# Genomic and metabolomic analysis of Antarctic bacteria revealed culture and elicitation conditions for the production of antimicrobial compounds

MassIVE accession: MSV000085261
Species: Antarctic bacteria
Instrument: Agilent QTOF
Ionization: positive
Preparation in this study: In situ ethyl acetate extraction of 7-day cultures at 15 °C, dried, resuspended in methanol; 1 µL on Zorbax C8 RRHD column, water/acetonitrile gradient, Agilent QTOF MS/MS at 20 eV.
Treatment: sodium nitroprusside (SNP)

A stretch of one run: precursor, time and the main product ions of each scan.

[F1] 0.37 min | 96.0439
{"msms": [[54.030,16],[55.051,100],[56.047,21],[56.940,14],[67.041,19],[68.046,44],[69.039,48],[70.941,15],[78.029,69],[80.047,28],[81.043,15],[81.066,14],[82.047,20],[82.061,52]]}

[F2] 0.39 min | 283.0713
{"msms": [[110.065,16],[118.032,12],[219.065,100],[220.064,19],[221.041,22],[241.001,9],[251.038,30],[257.135,77],[265.118,17]]}

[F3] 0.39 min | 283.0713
{"msms": [[110.062,46],[120.071,62],[171.145,33],[174.010,23],[181.042,46],[192.042,29],[205.023,23],[212.110,29],[219.064,22],[219.981,25],[220.066,49],[241.108,41],[268.045,41],[283.067,100]]}

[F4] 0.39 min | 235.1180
{"msms": [[70.057,28],[82.043,25],[110.065,100],[150.045,10],[162.088,52],[164.113,34],[166.050,57],[180.034,17],[193.015,11],[193.968,24],[207.975,10],[209.994,7],[210.099,71],[232.793,23]]}

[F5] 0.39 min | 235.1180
{"msms": [[70.057,20],[82.044,13],[83.053,12],[95.049,9],[110.063,100],[111.071,19],[122.062,16],[137.065,7],[146.074,8],[162.094,19],[167.046,8],[176.078,8],[207.114,15],[215.055,8]]}

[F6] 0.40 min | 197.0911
{"msms": [[55.045,26],[70.057,26],[121.065,30],[127.076,16],[141.057,100],[153.095,64],[155.969,19]]}

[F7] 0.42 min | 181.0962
{"msms": [[70.060,58],[83.969,19],[84.037,47],[85.049,45],[99.088,30],[113.068,16],[125.064,43],[127.080,54],[138.085,51],[150.045,33],[153.098,100],[154.097,34],[155.114,52]]}

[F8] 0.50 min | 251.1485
{"msms": [[110.065,50],[136.075,20],[155.025,39],[179.000,28],[189.062,15],[191.079,18],[194.052,24],[207.996,30],[209.022,15],[210.021,100],[211.010,68],[223.823,15],[224.061,16],[236.008,21]]}

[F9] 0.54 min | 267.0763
{"msms": [[122.062,4],[203.066,100],[204.073,13],[204.774,2],[205.074,5],[208.987,9],[224.022,14],[225.029,14],[235.136,3],[253.076,4]]}

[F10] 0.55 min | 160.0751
{"msms": [[55.047,8],[89.028,13],[115.044,44],[117.058,13],[118.060,7],[129.043,8],[130.053,72],[131.061,13],[132.072,100],[133.053,14],[133.079,30],[143.059,29],[144.032,9],[158.052,12]]}

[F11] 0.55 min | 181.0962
{"msms": [[70.987,5],[82.060,10],[99.080,37],[125.060,22],[138.089,38],[153.088,16],[155.107,100],[163.073,31]]}

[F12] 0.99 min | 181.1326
{"msms": [[68.045,100],[70.059,21],[86.095,64],[100.073,13],[103.929,21],[108.040,19],[108.956,22],[124.106,13],[125.063,23],[135.029,10],[136.109,14],[153.097,10],[153.132,58],[154.116,14]]}

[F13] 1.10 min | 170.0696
{"msms": [[66.985,30],[69.028,38],[82.034,21],[85.008,20],[86.029,100],[96.036,18],[112.998,25],[114.018,18],[126.008,35],[126.093,21],[129.024,28],[129.074,18],[152.024,25],[154.033,23]]}

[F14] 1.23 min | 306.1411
{"msms": [[98.058,47],[157.048,99],[172.040,29],[176.078,100],[180.106,48],[183.055,28],[213.121,8],[215.117,61],[289.156,30]]}

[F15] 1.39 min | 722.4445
{"msms": [[592.510,1],[722.446,100]]}

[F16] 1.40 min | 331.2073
{"msms": [[68.046,6],[70.062,3],[85.079,3],[120.077,12],[151.079,5],[160.074,3],[187.120,3],[215.113,5],[231.130,2],[243.107,3],[270.121,3],[313.150,2],[315.098,2],[331.205,100]]}

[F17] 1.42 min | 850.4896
{"msms": [[159.817,2],[408.425,1],[447.230,4],[451.182,8],[481.136,2],[706.452,2],[708.261,1],[846.327,3],[847.645,2],[848.753,2],[850.494,100]]}

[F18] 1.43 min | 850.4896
{"msms": [[71.047,9],[89.061,6],[130.063,5],[153.097,6],[322.156,12],[377.188,10],[393.210,7],[554.233,4],[569.219,2],[597.213,8],[704.448,3],[723.445,13],[846.588,2],[850.492,100]]}

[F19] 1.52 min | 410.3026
{"msms": [[92.914,100],[98.065,77],[309.075,36],[319.910,25],[323.065,38],[384.072,31],[394.222,30],[395.252,87],[408.315,47]]}

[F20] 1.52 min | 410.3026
{"msms": [[109.028,81],[113.041,35],[137.035,41],[183.161,47],[224.076,100],[259.036,47],[283.131,83],[315.085,41],[322.102,48],[365.218,54],[380.127,34],[394.137,41],[394.236,62],[395.211,85]]}

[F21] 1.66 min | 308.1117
{"msms": [[97.059,1],[130.064,1],[133.010,2],[142.064,30],[153.089,1],[165.098,1],[173.042,1],[187.093,1],[216.024,1],[216.077,1],[235.177,2],[259.162,1],[266.068,1],[308.113,100]]}

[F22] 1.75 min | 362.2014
{"msms": [[101.058,4],[120.081,2],[166.138,3],[173.079,3],[181.074,2],[187.979,2],[208.102,2],[215.119,3],[248.120,3],[268.137,2],[289.150,2],[315.046,6],[347.175,3],[362.206,100]]}

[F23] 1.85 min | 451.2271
{"msms": [[70.064,15],[148.934,6],[152.149,8],[155.139,8],[171.147,8],[172.147,9],[213.178,6],[230.182,10],[249.123,5],[286.112,10],[317.205,5],[378.175,8],[405.116,5],[451.228,100]]}

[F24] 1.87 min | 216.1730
{"msms": [[55.051,14],[57.031,11],[121.026,12],[131.082,5],[136.115,10],[147.111,6],[159.098,15],[159.114,4],[161.092,12],[161.127,6],[176.115,5],[188.112,5],[201.098,16],[216.173,100]]}

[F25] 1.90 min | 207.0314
{"msms": [[83.068,1],[91.056,2],[97.965,1],[109.058,4],[113.057,1],[119.003,2],[120.997,1],[124.073,1],[133.010,2],[133.103,2],[190.997,6],[192.004,3],[192.993,2],[207.031,100]]}

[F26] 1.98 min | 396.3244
{"msms": [[56.040,5],[70.053,4],[95.016,4],[98.086,100],[99.090,9],[107.036,5],[133.048,3],[149.083,4],[187.130,6],[202.941,3],[216.908,4],[310.097,4],[380.280,6],[382.287,3]]}

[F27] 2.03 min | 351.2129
{"msms": [[151.066,3],[219.097,4],[225.161,3],[227.208,8],[238.937,1],[295.141,6],[335.731,3],[351.211,100]]}

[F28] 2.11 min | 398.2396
{"msms": [[69.070,15],[119.084,18],[120.043,4],[120.093,11],[121.107,9],[161.989,15],[165.067,8],[167.062,5],[294.139,4],[313.179,18],[340.152,5],[398.235,100]]}

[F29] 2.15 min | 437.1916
{"msms": [[87.045,4],[244.170,30],[303.115,16],[437.197,100]]}

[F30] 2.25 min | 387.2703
{"msms": [[69.066,25],[79.052,23],[81.071,13],[95.053,14],[137.064,8],[153.136,11],[191.107,10],[193.062,13],[239.178,13],[249.085,6],[260.196,11],[301.137,15],[341.107,9],[387.266,100]]}

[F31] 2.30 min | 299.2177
{"msms": [[57.070,5],[173.096,8],[241.165,12],[267.006,3],[269.129,4],[283.153,3],[283.201,3],[284.045,3],[299.218,100]]}

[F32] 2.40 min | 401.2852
{"msms": [[102.089,2],[401.288,100]]}

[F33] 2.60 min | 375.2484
{"msms": [[57.058,100],[58.062,42],[69.055,16],[71.073,79],[87.028,20],[112.060,29],[209.111,18],[218.108,8],[221.085,15],[275.160,33],[291.097,27],[292.183,13],[302.164,20],[359.289,16]]}

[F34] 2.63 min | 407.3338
{"msms": [[57.065,10],[89.054,24],[90.055,8],[121.056,11],[133.081,27],[177.105,16],[239.140,32],[240.141,15],[257.251,12],[300.351,11],[301.276,9],[363.303,14],[393.317,12],[407.329,100]]}

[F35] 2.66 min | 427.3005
{"msms": [[90.059,21],[99.113,12],[165.087,20],[165.105,12],[167.101,15],[174.106,10],[271.156,37],[272.158,12],[280.172,8],[305.109,8],[329.143,18],[355.190,12],[367.190,10],[427.303,100]]}

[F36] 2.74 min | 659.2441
{"msms": [[59.048,6],[221.150,4],[307.185,2],[348.247,6],[386.172,3],[410.974,3],[421.343,5],[598.065,5],[625.361,4],[627.561,3],[643.405,10],[645.320,2],[657.489,3],[659.253,100]]}

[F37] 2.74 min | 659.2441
{"msms": [[81.029,9],[89.059,5],[133.086,15],[219.172,10],[242.286,7],[312.149,5],[320.743,11],[354.221,5],[370.206,6],[435.323,11],[488.292,7],[603.228,5],[607.389,6],[659.248,100]]}

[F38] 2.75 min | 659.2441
{"msms": [[57.032,13],[57.069,16],[81.068,14],[84.050,13],[86.104,15],[103.035,20],[179.103,13],[251.159,13],[267.119,15],[288.098,15],[493.213,26],[495.203,15],[643.439,15],[659.245,100]]}

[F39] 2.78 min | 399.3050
{"msms": [[158.070,3],[175.081,6],[176.117,24],[227.141,24],[237.167,15],[279.239,14],[357.188,11],[371.216,8],[381.277,20],[382.275,5],[399.308,100]]}

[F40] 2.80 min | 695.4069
{"msms": [[57.033,1],[89.059,1],[133.082,1],[219.174,1],[242.278,1],[243.116,1],[243.284,1],[363.166,1],[373.228,1],[610.337,1],[679.394,1],[687.998,1],[691.212,1],[695.413,100]]}

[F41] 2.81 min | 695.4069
{"msms": [[57.032,1],[81.031,1],[89.058,1],[117.087,2],[175.126,1],[177.109,1],[233.168,2],[235.149,1],[242.282,9],[243.295,1],[302.175,1],[411.254,1],[610.357,1],[695.411,100]]}

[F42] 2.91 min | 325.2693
{"msms": [[62.063,15],[81.033,26],[84.083,22],[123.113,18],[167.103,5],[211.107,15],[307.242,11],[310.314,2],[325.273,100]]}

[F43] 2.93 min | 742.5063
{"msms": [[99.080,8],[218.036,6],[269.175,6],[297.197,4],[335.215,16],[388.269,4],[451.314,4],[504.281,9],[607.182,4],[644.951,4],[675.446,12],[676.479,4],[739.660,4],[742.516,100]]}

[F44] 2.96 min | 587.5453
{"msms": [[587.316,1],[587.391,2],[587.455,1],[587.550,100],[588.002,1]]}

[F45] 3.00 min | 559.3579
{"msms": [[101.068,37],[189.123,34],[202.131,31],[215.115,40],[237.161,49],[249.165,31],[274.179,100],[314.741,90],[357.215,32],[358.217,42],[412.279,30],[424.266,34],[480.339,45],[523.321,57]]}

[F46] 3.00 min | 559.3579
{"msms": [[119.082,42],[133.068,28],[145.098,28],[215.141,29],[236.125,26],[264.144,31],[267.112,41],[319.202,25],[331.207,31],[362.226,32],[424.281,28],[505.278,26],[543.356,30],[559.366,100]]}

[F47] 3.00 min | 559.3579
{"msms": [[59.060,63],[105.067,59],[107.083,57],[117.032,74],[135.077,96],[148.095,80],[149.093,100],[157.097,61],[159.077,71],[187.116,64],[240.094,61],[261.122,59],[374.261,93],[448.257,76]]}

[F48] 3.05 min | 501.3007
{"msms": [[97.080,1],[185.984,1],[501.305,100]]}

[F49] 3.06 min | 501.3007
{"msms": [[238.119,2],[292.229,2],[400.942,2],[435.175,1],[501.301,100]]}

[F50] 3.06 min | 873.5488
{"msms": [[790.456,1],[802.461,1],[869.050,1],[869.392,1],[869.899,1],[873.549,100]]}

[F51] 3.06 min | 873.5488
{"msms": [[147.116,5],[429.087,6],[575.493,3],[576.522,3],[577.510,2],[595.399,3],[625.802,2],[721.481,2],[764.482,2],[856.750,2],[857.752,3],[867.670,2],[869.927,2],[873.554,100]]}

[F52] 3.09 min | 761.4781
{"msms": [[761.483,100],[761.731,1],[761.828,1]]}

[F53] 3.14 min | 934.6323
{"msms": [[282.877,12],[471.224,9],[527.301,9],[540.889,4],[583.239,5],[583.375,5],[664.116,5],[693.361,6],[749.437,13],[750.425,9],[805.501,7],[806.508,8],[917.598,4],[934.636,100]]}

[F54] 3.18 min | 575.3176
{"msms": [[99.080,2],[204.014,1],[572.751,1],[575.322,100]]}

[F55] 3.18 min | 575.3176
{"msms": [[118.967,1],[121.058,1],[147.066,2],[148.066,1],[203.182,1],[235.163,1],[237.219,1],[319.075,1],[335.683,1],[350.290,3],[460.810,1],[575.323,100]]}

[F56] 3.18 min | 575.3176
{"msms": [[56.057,9],[67.055,9],[109.101,10],[111.077,4],[124.082,13],[148.037,9],[151.119,17],[189.030,11],[263.057,17],[344.162,7],[516.351,11],[546.374,7],[560.389,10],[575.322,100]]}

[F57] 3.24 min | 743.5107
{"msms": [[107.081,51],[121.097,48],[125.095,100],[143.109,46],[149.092,48],[163.145,43],[208.138,62],[235.166,40],[266.184,67],[267.183,45],[444.310,44],[516.329,44],[640.424,43],[658.436,70]]}

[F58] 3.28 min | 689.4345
{"msms": [[327.278,100],[332.288,51],[446.017,48],[592.588,27]]}

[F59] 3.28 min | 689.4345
{"msms": [[69.068,65],[85.098,29],[93.067,21],[125.093,9],[141.097,33],[174.008,54],[221.116,20],[289.292,26],[396.289,30],[425.241,8],[529.293,6],[689.436,100]]}

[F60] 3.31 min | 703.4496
{"msms": [[703.457,100]]}

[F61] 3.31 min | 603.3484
{"msms": [[579.974,2],[587.400,4],[600.274,1],[601.198,1],[601.673,1],[603.354,100]]}

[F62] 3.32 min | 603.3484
{"msms": [[81.032,25],[86.056,4],[86.095,30],[97.063,9],[263.050,15],[313.272,6],[319.081,28],[322.318,11],[350.334,17],[362.151,5],[380.285,27],[603.348,100]]}

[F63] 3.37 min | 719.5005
{"msms": [[85.030,2],[412.273,1],[431.885,1],[435.233,15],[436.259,1],[436.430,1],[453.241,3],[454.249,1],[713.165,1],[714.049,2],[714.686,1],[714.939,1],[715.024,2],[719.504,100]]}

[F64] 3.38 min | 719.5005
{"msms": [[71.086,3],[85.097,2],[89.060,4],[117.088,4],[133.083,2],[222.124,2],[336.145,2],[338.171,2],[435.235,100],[436.237,39],[437.240,8],[453.241,10],[524.476,2],[552.335,2]]}

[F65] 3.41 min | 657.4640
{"msms": [[167.100,3],[173.082,16],[250.194,5],[261.101,10],[317.168,7],[327.225,23],[493.257,3],[591.176,7],[601.398,9],[602.417,6],[621.391,7],[643.410,7],[657.471,100]]}

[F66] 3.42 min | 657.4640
{"msms": [[109.111,15],[223.065,17],[252.158,26],[283.044,28],[317.171,100],[318.178,14],[319.215,12],[373.192,41],[404.349,12],[549.319,12],[601.403,35],[602.424,29],[604.407,12],[657.462,71]]}

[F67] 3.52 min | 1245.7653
{"msms": [[204.141,49],[283.044,50],[429.087,75],[430.915,100],[873.848,26],[951.691,35],[1023.228,71],[1047.642,29],[1201.286,61],[1212.554,36],[1217.779,62]]}

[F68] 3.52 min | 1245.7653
{"msms": [[87.041,73],[99.066,46],[175.131,100],[261.175,63],[287.180,43],[320.955,28],[407.296,74],[838.860,41],[903.691,57],[1028.158,52],[1097.656,32],[1113.563,36],[1166.830,30],[1217.773,32]]}

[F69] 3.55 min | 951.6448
{"msms": [[85.062,18],[125.073,4],[375.198,6],[377.210,2],[396.305,14],[537.744,2],[570.362,2],[695.406,6],[696.424,3],[765.584,4],[797.570,2],[932.671,4],[946.343,2],[951.652,100]]}

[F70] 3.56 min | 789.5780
{"msms": [[305.743,4],[318.235,8],[337.237,6],[389.110,6],[401.291,7],[445.117,30],[445.354,1],[445.508,1],[446.117,12],[461.319,9],[609.348,1],[732.560,3],[786.884,3],[789.581,100]]}

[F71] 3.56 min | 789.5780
{"msms": [[139.072,16],[217.176,11],[276.165,9],[279.200,17],[333.204,9],[342.032,18],[363.066,10],[387.289,38],[429.081,10],[429.110,10],[445.111,36],[446.143,20],[499.366,7],[789.587,100]]}

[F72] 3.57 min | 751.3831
{"msms": [[89.058,2],[166.099,1],[243.852,1],[471.346,1],[510.354,1],[705.475,1],[747.004,1],[748.734,1],[751.390,100]]}

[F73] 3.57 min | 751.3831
{"msms": [[71.086,2],[166.100,3],[169.085,1],[183.213,1],[292.162,1],[361.284,2],[469.318,1],[479.316,2],[487.381,2],[523.470,1],[666.779,1],[712.318,1],[747.580,1],[751.390,100]]}

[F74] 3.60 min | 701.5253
{"msms": [[295.262,1],[401.325,5],[430.916,2],[566.878,1],[645.357,4],[646.369,2],[697.929,2],[701.529,100]]}

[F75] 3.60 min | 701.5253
{"msms": [[290.187,5],[293.186,2],[295.950,2],[321.140,4],[362.924,8],[368.431,1],[378.362,5],[430.923,3],[463.315,2],[629.432,3],[645.355,5],[668.825,4],[701.532,100]]}

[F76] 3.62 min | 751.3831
{"msms": [[59.048,40],[81.068,24],[187.075,20],[246.973,4],[326.741,6],[614.982,8],[615.095,7],[617.930,5],[635.432,8],[688.515,13],[704.981,8],[719.830,6],[746.829,6],[751.388,100]]}

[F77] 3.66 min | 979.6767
{"msms": [[57.069,3],[309.759,6],[472.832,2],[693.386,1],[695.409,16],[696.413,3],[783.563,3],[844.839,1],[979.684,100]]}

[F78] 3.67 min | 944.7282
{"msms": [[67.053,14],[291.227,8],[311.294,7],[604.423,10],[669.347,5],[674.487,3],[838.449,4],[854.426,6],[868.908,5],[925.902,1],[939.843,5],[940.127,2],[944.730,100]]}

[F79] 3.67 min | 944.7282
{"msms": [[85.101,20],[254.142,5],[292.227,14],[311.292,45],[355.342,10],[436.699,7],[497.998,14],[771.604,7],[787.572,14],[800.532,9],[817.596,14],[840.513,4],[899.796,2],[944.740,100]]}

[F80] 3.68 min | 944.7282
{"msms": [[71.085,17],[87.041,13],[107.965,14],[117.096,13],[119.088,11],[122.110,10],[123.121,17],[245.109,12],[291.230,10],[311.292,100],[312.296,11],[439.386,11],[527.207,13],[537.905,16]]}

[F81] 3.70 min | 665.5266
{"msms": [[108.969,1],[379.908,1],[609.399,1],[661.886,1],[662.901,1],[665.532,100]]}

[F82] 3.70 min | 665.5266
{"msms": [[221.079,1],[553.324,1],[609.397,1],[648.778,1],[662.624,1],[665.533,100]]}

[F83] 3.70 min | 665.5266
{"msms": [[57.069,4],[323.269,1],[331.145,2],[366.178,1],[385.156,2],[409.290,2],[440.232,1],[441.211,2],[496.257,3],[497.266,1],[553.332,1],[560.513,1],[614.404,1],[665.532,100]]}

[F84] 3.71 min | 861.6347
{"msms": [[191.882,4],[618.326,1],[861.644,100]]}

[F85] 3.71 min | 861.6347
{"msms": [[421.258,2],[552.162,2],[591.068,1],[687.032,1],[747.585,1],[857.480,1],[857.663,1],[859.416,1],[861.640,100]]}

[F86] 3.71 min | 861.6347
{"msms": [[110.032,3],[254.971,4],[301.209,1],[338.159,1],[360.072,3],[497.145,1],[597.456,2],[730.436,1],[752.466,2],[776.539,1],[817.651,1],[857.258,1],[861.639,100]]}

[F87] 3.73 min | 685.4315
{"msms": [[628.295,1],[685.439,100]]}

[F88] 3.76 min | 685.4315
{"msms": [[681.195,1],[685.439,100]]}

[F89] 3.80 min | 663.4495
{"msms": [[57.070,23],[327.073,8],[383.110,3],[383.143,19],[384.141,5],[439.205,53],[440.209,11],[495.265,100],[496.273,31],[497.280,4],[551.330,16],[552.330,10],[553.323,4],[609.388,3]]}

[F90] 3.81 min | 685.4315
{"msms": [[82.929,2],[685.438,100]]}

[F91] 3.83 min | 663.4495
{"msms": [[57.068,16],[58.072,6],[115.051,4],[182.030,4],[327.077,8],[383.137,14],[439.204,47],[440.204,19],[441.211,5],[495.266,100],[496.265,38],[497.271,7],[551.326,20],[552.338,5]]}
